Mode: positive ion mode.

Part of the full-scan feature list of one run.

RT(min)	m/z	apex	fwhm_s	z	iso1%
0.08	158.006	6.8e1	3	-	-
0.11	117.938	4.4e1	6	-	-
0.18	117.939	4.6e1	32	-	-
0.20	145.940	4.9e1	3	-	-
0.29	145.941	4.9e1	4	-	-
0.30	186.965	4.4e1	9	-	-
0.36	158.008	7.0e1	21	-	-
0.36	145.934	3.9e1	13	-	-
0.52	186.963	4.2e1	8	-	-
0.53	102.016	4.5e1	20	-	-
0.57	128.955	6.1e1	11	-	-
0.58	186.965	4.0e1	9	-	-
0.61	118.946	3.6e1	6	-	-
0.62	186.961	3.8e1	5	-	-
0.63	145.935	4.4e1	4	-	-
0.67	112.115	9.3e1	5	-	-
0.70	129.143	9.6e1	5	-	-
0.71	147.175	5.9e1	3	-	-
0.71	432.869	4.8e1	3	-	-
0.71	230.898	4.2e1	4	-	-
0.72	658.846	1.9e2	2	-	-
0.72	200.943	1.9e2	4	-	-
0.72	541.885	1.7e2	4	-	-
0.72	429.872	1.6e2	3	-	-
0.72	687.815	1.5e2	3	-	-
0.72	183.970	1.4e2	3	-	-
0.72	415.882	1.3e2	3	-	-
0.72	674.829	1.2e2	3	1	45
0.72	702.791	1.2e2	3	-	-
0.72	643.862	1.2e2	3	-	-
0.72	313.926	1.2e2	4	-	-
0.72	110.269	9.6e1	3	-	-
0.72	524.903	8.6e1	3	-	-
0.72	466.876	7.8e1	2	-	-
0.72	902.788	7.7e1	3	-	-
0.72	628.865	7.4e1	3	-	-
0.72	514.883	7.3e1	4	-	-
0.72	530.866	7.0e1	3	-	-
0.72	645.840	6.9e1	3	-	-
0.72	462.852	6.6e1	3	-	-
0.72	704.795	6.5e1	3	-	-
0.72	770.834	6.5e1	3	-	-
0.72	916.767	6.5e1	4	1	65
0.72	679.822	6.0e1	2	-	-
0.72	680.823	5.3e1	3	-	-
0.72	816.768	5.0e1	3	-	-
0.72	769.829	4.9e1	3	-	-
0.72	527.899	4.8e1	2	-	-
0.72	622.825	4.7e1	2	-	-
0.72	737.798	4.5e1	3	-	-
0.72	467.882	4.3e1	4	-	-
0.72	153.041	4.2e1	2	-	-
0.72	757.820	4.1e1	3	-	-
0.72	931.749	3.9e1	4	1	88
0.72	852.778	3.9e1	3	-	-
0.72	218.991	3.8e1	4	-	-
0.72	217.964	3.7e1	4	-	-
0.72	695.808	3.6e1	3	-	-
0.72	596.813	3.5e1	4	-	-
0.72	795.796	3.5e1	3	-	-
0.72	354.929	3.5e1	3	-	-
0.73	128.025	2.0e2	5	-	-
0.73	151.041	1.9e2	4	-	-
0.73	399.911	1.9e2	4	-	-
0.73	344.879	1.7e2	4	-	-
0.73	184.967	1.6e2	4	1	20
0.73	688.814	1.6e2	3	1	47
0.73	413.881	1.5e2	3	-	-
0.73	314.927	1.5e2	4	-	-
0.73	268.954	1.3e2	4	-	-
0.73	410.927	1.2e2	3	-	-
0.73	543.874	1.1e2	3	-	-
0.73	110.317	1.0e2	3	-	-
0.73	474.834	9.7e1	3	-	-
0.73	802.789	8.7e1	3	-	-
0.73	411.924	8.3e1	3	-	-
0.73	786.809	8.2e1	3	-	-
0.73	123.045	8.0e1	4	-	-
0.73	446.867	7.9e1	3	-	-
0.73	100.029	7.5e1	5	-	-
0.73	130.971	7.5e1	18	-	-
0.73	627.863	7.2e1	3	-	-
0.73	105.008	7.2e1	5	-	-
0.73	800.788	7.1e1	4	-	-
0.73	785.816	6.9e1	3	-	-
0.73	270.954	6.7e1	3	-	-
0.73	898.796	6.3e1	3	-	-
0.73	133.005	6.0e1	4	-	-
0.73	590.823	5.3e1	4	-	-
0.73	286.933	5.3e1	4	-	-
0.73	152.042	5.2e1	4	-	-
0.73	115.997	5.2e1	2	-	-
0.73	116.992	5.1e1	4	-	-
0.73	756.811	4.7e1	3	-	-
0.73	901.769	4.5e1	3	-	-
0.73	754.802	4.5e1	3	-	-
0.73	728.814	4.4e1	3	-	-
0.73	615.845	4.3e1	3	-	-
0.73	768.819	4.2e1	3	-	-
0.73	682.816	4.2e1	3	-	-
